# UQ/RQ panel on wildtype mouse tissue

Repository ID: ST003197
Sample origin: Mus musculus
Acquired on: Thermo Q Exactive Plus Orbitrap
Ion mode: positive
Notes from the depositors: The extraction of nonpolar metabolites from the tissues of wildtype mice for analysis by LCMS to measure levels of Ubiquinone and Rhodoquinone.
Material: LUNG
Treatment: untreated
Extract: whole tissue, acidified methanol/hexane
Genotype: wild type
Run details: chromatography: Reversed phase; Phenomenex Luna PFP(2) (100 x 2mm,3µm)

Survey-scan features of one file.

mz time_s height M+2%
795.535 282 2.9e4 -
755.560 282 2.6e4 -
812.524 282 2.5e4 -
806.565 282 2.1e4 -
840.694 283 5.2e4 -
615.621 283 5.1e4 -
877.574 283 4.9e4 -
900.662 283 4.3e4 -
700.409 283 4.3e4 -
788.628 283 4.0e4 -
994.666 283 3.8e4 -
957.714 283 3.7e4 -
611.598 283 3.4e4 -
650.437 283 3.3e4 -
916.699 283 3.2e4 -
954.734 283 2.9e4 -
958.730 283 2.9e4 -
848.621 283 2.9e4 -
641.448 283 2.8e4 -
715.438 283 2.8e4 -
728.412 283 2.7e4 -
745.515 283 2.1e4 -
761.590 283 5.1e4 -
846.623 283 3.9e4 -
942.723 283 3.6e4 -
825.682 283 2.6e4 -
991.669 283 2.4e4 -
758.446 284 4.5e4 -
632.566 284 3.9e4 -
959.714 284 3.1e4 -
974.743 284 2.8e4 -
616.465 284 2.6e4 -
642.486 284 2.1e4 -
987.737 284 2.0e4 -
688.399 285 5.0e4 -
633.635 285 4.1e4 -
930.715 285 4.0e4 -
658.603 285 3.8e4 -
859.681 285 3.4e4 -
600.349 285 3.0e4 -
744.436 285 3.0e4 -
955.747 285 3.0e4 -
853.580 285 2.9e4 -
689.537 285 2.6e4 -
636.413 285 2.5e4 -
651.425 285 2.4e4 -
860.695 285 2.3e4 -
900.667 285 4.1e4 -
723.459 285 4.0e4 -
728.593 285 4.0e4 -
733.551 285 3.7e4 -
977.687 285 2.5e4 -
624.602 286 3.3e4 -
971.751 286 2.9e4 -
796.677 286 2.7e4 -
617.502 286 2.5e4 -
660.493 286 2.3e4 -
748.672 287 4.9e4 -
953.729 287 4.1e4 -
856.670 287 3.6e4 -
658.507 287 2.9e4 -
975.754 287 2.9e4 -
642.595 287 2.9e4 -
624.489 287 2.7e4 -
963.731 287 2.7e4 -
836.716 287 2.6e4 -
874.631 287 2.3e4 -
948.647 287 2.3e4 -
832.640 287 2.1e4 -
890.778 287 2.1e4 -
684.567 287 5.3e4 -
739.502 287 4.8e4 -
901.689 287 4.4e4 -
673.480 287 4.4e4 85
738.501 287 4.2e4 -
833.566 287 4.2e4 -
703.527 287 3.9e4 -
767.487 287 3.5e4 -
865.679 287 3.4e4 -
729.526 287 3.2e4 -
807.529 287 3.0e4 -
645.446 287 2.7e4 -
831.619 287 2.5e4 -
659.514 287 2.2e4 -
753.494 288 5.1e4 -
677.469 288 5.1e4 -
950.662 288 5.1e4 -
801.484 288 4.6e4 -
740.502 288 4.3e4 -
671.453 288 4.2e4 -
906.656 288 4.1e4 -
969.652 288 4.1e4 -
644.494 288 3.7e4 -
705.500 288 3.7e4 -
622.415 288 3.6e4 -
961.717 288 3.6e4 -
732.410 288 3.3e4 -
888.755 288 3.2e4 -
970.722 288 3.0e4 -
788.609 288 3.0e4 -
633.435 288 3.0e4 -
955.732 288 2.9e4 -
810.538 288 2.8e4 -
845.497 288 2.8e4 -
800.572 288 2.6e4 -
652.542 288 2.2e4 -
609.592 288 2.1e4 -
852.721 288 2.0e4 -
753.485 288 5.5e4 -
748.532 288 5.2e4 -
799.578 288 4.8e4 -
766.521 288 3.7e4 -
859.675 288 3.7e4 -
700.401 288 3.4e4 -
695.436 288 3.2e4 -
757.571 288 3.0e4 -
726.595 288 2.8e4 -
619.526 288 2.6e4 -
672.520 288 2.5e4 -
600.602 288 2.1e4 -
981.661 288 2.0e4 -
786.589 289 3.4e4 -
672.622 289 3.2e4 -
726.585 289 2.1e4 -
704.641 290 4.7e4 29
640.633 290 4.1e4 -
744.572 290 2.4e4 -
636.638 290 2.2e4 -
795.622 290 4.4e4 -
790.667 290 3.9e4 -
813.599 290 2.8e4 -
743.574 290 2.3e4 -
662.453 290 2.1e4 -
785.570 291 5.2e4 -
764.649 291 5.1e4 -
737.564 291 5.0e4 -
648.467 291 3.3e4 -
745.517 291 2.4e4 -
906.649 291 5.1e4 -
809.548 291 2.4e4 -
979.679 291 2.2e4 -
954.736 292 2.4e4 -
778.552 292 2.0e4 -
716.557 293 2.9e4 -
762.679 293 2.8e4 -
633.448 293 2.7e4 -
719.494 293 2.1e4 -
607.529 294 3.8e4 -
686.641 294 3.2e4 -
787.459 295 5.2e4 -
667.397 295 3.6e4 -
618.622 295 3.2e4 -
853.569 295 3.0e4 -
830.650 295 2.9e4 -
725.449 295 2.9e4 -
700.410 295 2.9e4 -
684.369 295 2.8e4 -
665.571 295 2.2e4 -
845.496 295 2.2e4 -
831.489 295 2.0e4 -
681.499 295 4.3e4 -
851.576 295 3.5e4 -
903.583 295 3.3e4 -
661.447 295 2.3e4 -
726.600 295 2.3e4 -
727.524 296 5.2e4 -
675.496 296 5.0e4 -
770.621 296 4.6e4 -
601.515 296 3.5e4 -
787.595 296 3.0e4 -
797.535 296 2.8e4 -
807.531 296 2.6e4 -
795.531 296 2.6e4 -
954.728 296 2.6e4 -
768.620 296 2.4e4 -
973.749 296 2.3e4 -
746.569 296 2.3e4 -
878.769 296 2.2e4 -
715.434 296 2.2e4 -
718.662 296 2.1e4 66
865.689 296 4.6e4 -
706.599 296 3.4e4 -
711.560 296 3.2e4 37
688.519 296 3.1e4 -
783.622 296 2.9e4 -
659.526 296 2.5e4 -
887.715 297 5.3e4 -
654.649 297 2.4e4 -
798.674 297 2.4e4 -
952.683 298 4.2e4 -
815.641 298 2.7e4 -
672.533 298 2.5e4 -
704.514 298 2.5e4 -
757.577 298 2.4e4 -
971.760 298 2.3e4 -
776.450 298 2.0e4 -
780.561 298 2.0e4 -
796.538 298 5.4e4 -
801.622 298 4.9e4 -
924.635 298 4.7e4 -
793.544 298 4.7e4 -
930.734 298 4.1e4 -
926.716 298 4.1e4 -
788.601 298 4.0e4 -
760.581 298 3.9e4 -
932.672 298 3.8e4 -
803.611 298 3.8e4 -
847.623 298 3.7e4 -
627.399 298 3.6e4 -
796.674 298 3.5e4 -
667.406 298 3.4e4 -
809.530 298 3.3e4 -
994.673 298 3.2e4 -
765.510 298 3.2e4 -
830.631 298 3.2e4 -
802.615 298 3.1e4 -
622.415 298 3.1e4 -
733.557 298 3.1e4 -
777.578 298 3.0e4 -
776.434 298 2.8e4 -
817.605 298 2.8e4 -
606.406 298 2.8e4 -
726.459 298 2.7e4 -
662.438 298 2.5e4 -
833.440 298 2.5e4 -
962.730 298 2.2e4 -
781.499 298 2.1e4 -
892.694 299 5.3e4 -
644.372 299 4.9e4 -
626.591 299 3.8e4 -
737.470 299 3.6e4 -
666.453 299 3.1e4 -
825.690 299 3.1e4 -
833.417 299 3.0e4 -
744.436 299 3.0e4 -
948.654 299 2.7e4 -
642.590 299 2.5e4 -
991.671 299 2.4e4 -
641.452 299 2.4e4 -
691.472 299 2.3e4 -
876.782 299 2.3e4 -
890.647 299 2.2e4 -
655.487 299 2.0e4 -
956.735 299 2.0e4 -
617.593 299 3.6e4 -
828.643 299 2.8e4 -
654.639 299 2.1e4 -
621.545 300 3.4e4 -
792.537 301 5.2e4 -
751.551 301 4.9e4 -
674.638 301 4.7e4 -
723.473 301 4.1e4 -
686.573 301 4.1e4 -
766.658 301 4.0e4 -
792.682 301 3.9e4 -
673.489 301 3.4e4 -
789.531 301 3.3e4 -
785.582 301 3.2e4 -
633.436 301 3.1e4 -
772.640 301 2.8e4 -
725.568 301 2.1e4 -
740.523 301 4.1e4 -
743.545 301 3.5e4 -
761.588 301 3.2e4 -
854.708 301 2.4e4 -
801.459 302 5.4e4 -
955.722 302 3.2e4 -
971.741 302 2.4e4 -
814.651 303 5.5e4 -
899.687 303 5.4e4 -
929.704 303 5.2e4 -
652.637 303 5.1e4 -
953.716 303 5.0e4 -
944.720 303 3.8e4 -
959.711 303 3.1e4 -
661.459 303 2.3e4 -
990.737 303 2.3e4 -
800.593 303 2.2e4 -
828.621 303 2.0e4 -
968.643 303 3.7e4 -
843.680 303 2.8e4 -
977.700 303 2.5e4 -
716.545 304 2.7e4 -
810.540 304 2.5e4 -
662.443 304 2.2e4 -
820.726 304 4.2e4 -
906.661 304 4.1e4 -
901.687 304 3.9e4 -
725.552 304 2.3e4 -
865.672 305 4.7e4 -
942.734 305 3.9e4 -
766.522 305 3.7e4 -
906.650 305 3.7e4 -
815.655 305 3.5e4 -
975.736 305 2.6e4 -
798.669 305 2.5e4 -
855.652 306 5.1e4 -
739.590 306 4.8e4 -
801.617 306 4.7e4 -
753.492 306 4.7e4 -
916.691 306 4.5e4 -
827.604 306 3.3e4 -
829.622 306 3.3e4 -
734.636 306 3.1e4 -
859.712 306 3.1e4 -
645.453 306 2.9e4 -
957.721 306 2.9e4 -
640.358 306 2.7e4 -
973.721 306 2.6e4 -
606.403 306 2.3e4 -
811.657 306 3.6e4 -
827.590 306 2.7e4 -
795.541 306 2.6e4 -
622.432 306 2.5e4 -
991.670 306 2.2e4 -
836.734 307 2.9e4 -
812.650 307 2.3e4 -
862.753 307 4.4e4 -
966.772 307 3.1e4 -
668.660 308 4.1e4 -
851.578 308 2.8e4 -
648.473 308 2.8e4 -
827.706 308 2.5e4 -
763.508 308 2.3e4 -
682.602 309 3.5e4 -
847.627 309 2.8e4 -
666.443 309 2.8e4 -
629.487 309 2.3e4 -
940.756 309 5.4e4 -
824.671 309 3.8e4 -
834.727 309 2.9e4 -
684.369 309 2.9e4 -
993.639 309 2.9e4 -
843.681 309 2.9e4 -
979.700 309 2.6e4 -
744.423 309 2.5e4 -
831.642 309 2.3e4 -
609.355 309 2.2e4 -
997.722 309 2.2e4 -
710.489 309 2.2e4 -
796.653 309 2.1e4 -
839.677 310 5.2e4 -
925.664 310 4.9e4 -
929.712 310 4.9e4 -
992.785 310 4.0e4 -
899.709 310 3.9e4 -
853.725 310 3.7e4 -
856.652 310 3.5e4 -
788.600 310 2.7e4 -
622.417 310 2.4e4 -
810.547 310 2.3e4 -
738.497 310 2.2e4 -
968.668 311 3.5e4 -
861.614 311 3.3e4 -
631.527 311 2.9e4 -
640.341 311 2.6e4 -
973.737 311 2.5e4 -
821.593 311 2.3e4 -
800.571 311 2.2e4 -
745.518 311 2.2e4 -
863.757 311 2.0e4 -
957.704 311 2.4e4 -
994.645 311 2.1e4 -
797.539 312 3.2e4 -
662.644 312 3.0e4 -
970.743 312 2.8e4 -
954.733 312 2.8e4 -
617.502 312 2.1e4 -
930.723 312 3.5e4 -
600.612 312 3.4e4 -
859.677 312 2.8e4 -
786.595 312 2.6e4 -
906.782 313 2.8e4 -
671.448 313 2.2e4 -
878.751 313 2.1e4 -
681.500 314 4.0e4 -
644.619 314 3.8e4 -
964.679 314 2.5e4 -
658.617 314 2.1e4 -
855.637 314 2.9e4 -
833.415 314 2.3e4 -
776.450 314 2.1e4 -
674.489 314 2.0e4 -
929.708 315 4.7e4 -
833.573 315 3.1e4 -
809.543 315 2.3e4 -
965.659 315 4.4e4 -
902.688 315 4.4e4 -
899.703 315 4.1e4 -
847.616 315 2.8e4 -
903.611 315 2.8e4 -
750.513 315 2.8e4 -
605.611 315 2.7e4 -
735.496 315 2.4e4 -
711.436 315 2.2e4 -
900.656 315 2.2e4 -
795.531 315 2.0e4 -
859.705 316 4.4e4 -
707.465 316 3.8e4 -
723.464 316 3.7e4 -
